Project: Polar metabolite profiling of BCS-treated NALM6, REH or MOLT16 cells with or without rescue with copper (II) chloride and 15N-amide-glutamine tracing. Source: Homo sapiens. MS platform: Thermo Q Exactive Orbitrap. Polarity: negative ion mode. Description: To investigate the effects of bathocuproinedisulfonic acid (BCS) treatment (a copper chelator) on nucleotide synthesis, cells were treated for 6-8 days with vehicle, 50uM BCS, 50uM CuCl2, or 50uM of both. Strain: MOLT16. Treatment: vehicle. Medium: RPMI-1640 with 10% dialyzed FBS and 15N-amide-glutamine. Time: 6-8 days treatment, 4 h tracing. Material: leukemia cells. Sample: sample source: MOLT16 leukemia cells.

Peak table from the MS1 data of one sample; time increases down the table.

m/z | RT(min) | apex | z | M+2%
120.022 | 0.23 | 2.0e5 | - | -
131.038 | 0.33 | 2.3e5 | - | -
131.038 | 0.58 | 2.6e5 | - | -
90.010 | 0.76 | 1.5e5 | - | -
131.038 | 0.88 | 2.0e5 | - | -
132.058 | 1.16 | 1.1e6 | 1 | -
121.054 | 1.16 | 7.0e5 | - | -
163.064 | 1.16 | 5.7e5 | - | -
171.069 | 1.16 | 4.8e5 | - | -
118.043 | 1.16 | 4.2e5 | - | -
175.064 | 1.16 | 4.2e5 | - | -
131.038 | 1.16 | 4.0e5 | - | -
150.069 | 1.16 | 4.0e5 | - | -
159.069 | 1.16 | 3.7e5 | - | -
162.069 | 1.16 | 3.4e5 | - | -
135.069 | 1.16 | 3.3e5 | - | -
179.059 | 1.16 | 3.1e5 | - | -
189.080 | 1.16 | 3.0e5 | - | -
177.080 | 1.16 | 2.8e5 | - | -
133.042 | 1.16 | 2.7e5 | - | -
161.048 | 1.16 | 2.6e5 | - | -
164.048 | 1.16 | 2.2e5 | - | -
186.080 | 1.16 | 2.2e5 | - | -
160.053 | 1.16 | 2.2e5 | - | -
138.069 | 1.16 | 2.2e5 | - | -
144.058 | 1.16 | 2.1e5 | - | -
166.064 | 1.16 | 2.0e5 | - | -
139.053 | 1.16 | 2.0e5 | - | -
146.038 | 1.16 | 1.9e5 | - | -
201.079 | 1.16 | 1.9e5 | - | -
108.022 | 1.16 | 1.9e5 | - | -
216.090 | 1.16 | 1.8e5 | - | -
198.080 | 1.16 | 1.8e5 | - | -
200.095 | 1.16 | 1.8e5 | - | -
173.048 | 1.16 | 1.6e5 | - | -
205.074 | 1.16 | 1.6e5 | - | -
174.069 | 1.16 | 1.6e5 | - | -
191.059 | 1.16 | 1.5e5 | - | -
136.053 | 1.29 | 6.7e5 | - | -
122.038 | 1.29 | 5.6e5 | - | -
107.038 | 1.29 | 5.3e5 | - | -
157.053 | 1.29 | 3.8e5 | - | -
187.064 | 1.29 | 2.3e5 | - | -
149.048 | 1.29 | 2.2e5 | - | -
173.085 | 1.29 | 2.1e5 | - | -
202.075 | 1.29 | 2.1e5 | - | -
146.074 | 1.29 | 2.0e5 | - | -
178.064 | 1.29 | 2.0e5 | - | -
150.032 | 1.29 | 1.7e5 | - | -
134.074 | 1.29 | 1.6e5 | - | -
172.064 | 1.29 | 1.6e5 | - | -
190.075 | 1.29 | 1.5e5 | - | -
193.074 | 1.29 | 1.5e5 | - | -
185.084 | 1.29 | 1.5e5 | - | -
184.064 | 1.29 | 1.4e5 | - | -
112.990 | 1.44 | 1.6e5 | - | -
788.547 | 1.69 | 1.1e6 | 1 | -
810.531 | 1.69 | 7.4e5 | 1 | -
836.546 | 1.69 | 7.1e5 | 1 | -
834.531 | 1.69 | 5.6e5 | 1 | -
838.561 | 1.69 | 4.2e5 | 1 | 17
812.545 | 1.69 | 4.1e5 | 1 | -
534.304 | 1.69 | 3.0e5 | 1 | -
786.532 | 1.69 | 2.7e5 | - | -
98.398 | 1.69 | 1.8e5 | - | -
655.308 | 1.71 | 6.2e5 | - | -
760.515 | 1.71 | 4.2e5 | 1 | -
883.536 | 1.71 | 3.3e5 | - | -
863.567 | 1.71 | 2.1e5 | - | -
945.356 | 1.71 | 1.6e5 | - | -
913.582 | 1.71 | 1.5e5 | - | -
284.260 | 1.73 | 4.2e5 | 1 | -
393.769 | 1.73 | 1.6e5 | - | -
654.304 | 1.74 | 2.1e6 | - | -
484.307 | 1.74 | 1.0e6 | 1 | -
312.292 | 1.74 | 6.5e5 | 1 | -
326.188 | 1.74 | 5.5e5 | - | -
723.518 | 1.74 | 5.3e5 | - | -
626.273 | 1.74 | 3.7e5 | - | -
747.519 | 1.74 | 3.6e5 | - | -
434.310 | 1.74 | 2.8e5 | 1 | -
282.281 | 1.74 | 2.1e5 | - | -
456.275 | 1.74 | 2.1e5 | - | -
328.287 | 1.74 | 2.1e5 | 1 | -
473.283 | 1.74 | 1.6e5 | - | -
766.541 | 1.76 | 1.3e6 | 1 | 15
339.200 | 1.76 | 1.0e6 | 1 | -
748.530 | 1.76 | 7.6e5 | - | -
774.546 | 1.76 | 3.5e5 | 1 | -
776.561 | 1.76 | 3.0e5 | 1 | -
764.525 | 1.76 | 2.8e5 | 1 | -
279.164 | 1.76 | 2.7e5 | - | -
857.521 | 1.76 | 2.6e5 | - | -
861.551 | 1.76 | 2.3e5 | - | -
855.596 | 1.76 | 2.3e5 | - | -
279.234 | 1.76 | 1.6e5 | - | -
311.169 | 1.78 | 1.9e6 | 1 | 6
265.148 | 1.78 | 1.2e6 | 1 | 5
298.944 | 1.78 | 8.0e5 | - | -
353.201 | 1.78 | 2.3e5 | - | -
456.965 | 1.78 | 1.8e5 | - | -
536.506 | 1.78 | 1.6e5 | - | -
722.515 | 1.78 | 1.3e6 | - | -
750.546 | 1.78 | 1.1e6 | - | -
281.249 | 1.78 | 1.0e6 | - | -
297.154 | 1.78 | 7.3e5 | 1 | -
846.588 | 1.78 | 6.9e5 | - | -
828.578 | 1.78 | 5.8e5 | 1 | -
793.544 | 1.78 | 5.4e5 | - | -
868.572 | 1.78 | 5.2e5 | 1 | -
269.249 | 1.78 | 4.6e5 | 1 | -
844.571 | 1.78 | 3.8e5 | - | -
423.230 | 1.78 | 2.6e5 | - | -
297.244 | 1.78 | 2.4e5 | - | -
365.990 | 1.78 | 2.3e5 | - | -
884.540 | 1.78 | 2.1e5 | - | -
350.016 | 1.78 | 1.8e5 | - | -
226.031 | 1.78 | 1.8e5 | - | -
852.578 | 1.78 | 1.8e5 | - | -
327.181 | 1.78 | 1.7e5 | - | -
303.234 | 1.78 | 1.5e5 | - | -
866.557 | 1.78 | 1.5e5 | - | -
787.535 | 1.78 | 1.5e5 | - | -
894.588 | 1.78 | 1.4e5 | - | -
94.114 | 1.78 | 1.4e5 | - | -
241.218 | 1.80 | 5.1e5 | - | -
746.515 | 1.81 | 4.7e5 | - | -
749.533 | 1.81 | 3.0e5 | - | -
379.199 | 1.81 | 2.5e5 | - | -
752.556 | 1.81 | 2.4e5 | - | -
806.593 | 1.81 | 2.1e5 | - | -
744.556 | 1.81 | 1.7e5 | - | -
422.766 | 1.83 | 2.8e5 | - | -
382.998 | 1.83 | 2.1e5 | - | -
307.990 | 1.83 | 1.4e6 | - | -
422.967 | 1.83 | 8.9e5 | - | -
842.557 | 1.83 | 7.2e5 | 1 | -
447.135 | 1.83 | 6.3e5 | 1 | -
818.557 | 1.83 | 5.4e5 | 1 | -
391.025 | 1.83 | 5.4e5 | - | -
822.580 | 1.83 | 4.2e5 | - | -
848.603 | 1.83 | 3.8e5 | 1 | -
854.594 | 1.83 | 3.7e5 | - | -
856.609 | 1.83 | 3.7e5 | 1 | -
847.592 | 1.83 | 3.2e5 | - | -
305.019 | 1.83 | 2.9e5 | - | -
179.019 | 1.83 | 2.4e5 | - | -
253.218 | 1.83 | 2.2e5 | - | -
282.253 | 1.83 | 1.9e5 | - | -
336.013 | 1.83 | 1.9e5 | - | -
241.073 | 1.83 | 1.9e5 | - | -
795.559 | 1.83 | 1.8e5 | - | -
279.163 | 1.83 | 1.7e5 | - | -
397.227 | 1.83 | 1.6e5 | - | -
275.014 | 1.83 | 1.6e5 | - | -
259.985 | 1.85 | 5.0e5 | - | -
378.806 | 1.85 | 2.1e5 | - | -
349.009 | 1.86 | 2.1e6 | 1 | 7
309.171 | 1.86 | 2.1e6 | - | -
347.035 | 1.86 | 2.0e6 | 1 | 5
374.246 | 1.86 | 1.8e6 | 1 | -
792.541 | 1.86 | 1.4e6 | - | -
265.029 | 1.86 | 1.1e6 | 1 | -
243.017 | 1.86 | 6.7e5 | - | -
798.251 | 1.86 | 5.3e5 | 1 | -
870.588 | 1.86 | 5.2e5 | 1 | 29
751.549 | 1.86 | 5.1e5 | - | -
420.034 | 1.86 | 4.5e5 | - | -
94.115 | 1.86 | 3.6e5 | - | -
168.968 | 1.86 | 3.6e5 | - | -
485.993 | 1.86 | 3.3e5 | - | -
366.982 | 1.86 | 2.5e5 | - | -
179.059 | 1.86 | 2.4e5 | - | -
228.206 | 1.86 | 2.3e5 | - | -
160.053 | 1.86 | 2.3e5 | - | -
826.563 | 1.86 | 2.3e5 | - | -
790.547 | 1.86 | 2.2e5 | - | -
146.074 | 1.86 | 2.0e5 | - | -
112.990 | 1.86 | 2.0e5 | - | -
815.029 | 1.86 | 2.0e5 | - | -
189.079 | 1.86 | 1.9e5 | - | -
223.029 | 1.86 | 1.8e5 | - | -
779.567 | 1.86 | 1.8e5 | - | -
227.017 | 1.86 | 1.5e5 | - | -
277.145 | 1.86 | 1.5e5 | - | -
560.056 | 1.86 | 1.5e5 | - | -
830.589 | 1.86 | 1.5e5 | - | -
552.275 | 1.86 | 1.5e5 | - | -
341.061 | 1.86 | 1.4e5 | - | -
388.062 | 1.86 | 1.4e5 | - | -
364.986 | 1.88 | 1.5e6 | - | -
244.009 | 1.88 | 3.3e5 | - | -
454.969 | 1.88 | 2.2e6 | - | -
408.981 | 1.88 | 1.1e6 | - | -
276.988 | 1.88 | 1.0e6 | 1 | 10
308.982 | 1.88 | 1.0e6 | 1 | -
180.014 | 1.88 | 9.0e5 | - | -
260.993 | 1.88 | 8.0e5 | 1 | -
224.003 | 1.88 | 6.3e5 | - | -
136.053 | 1.88 | 5.2e5 | - | -
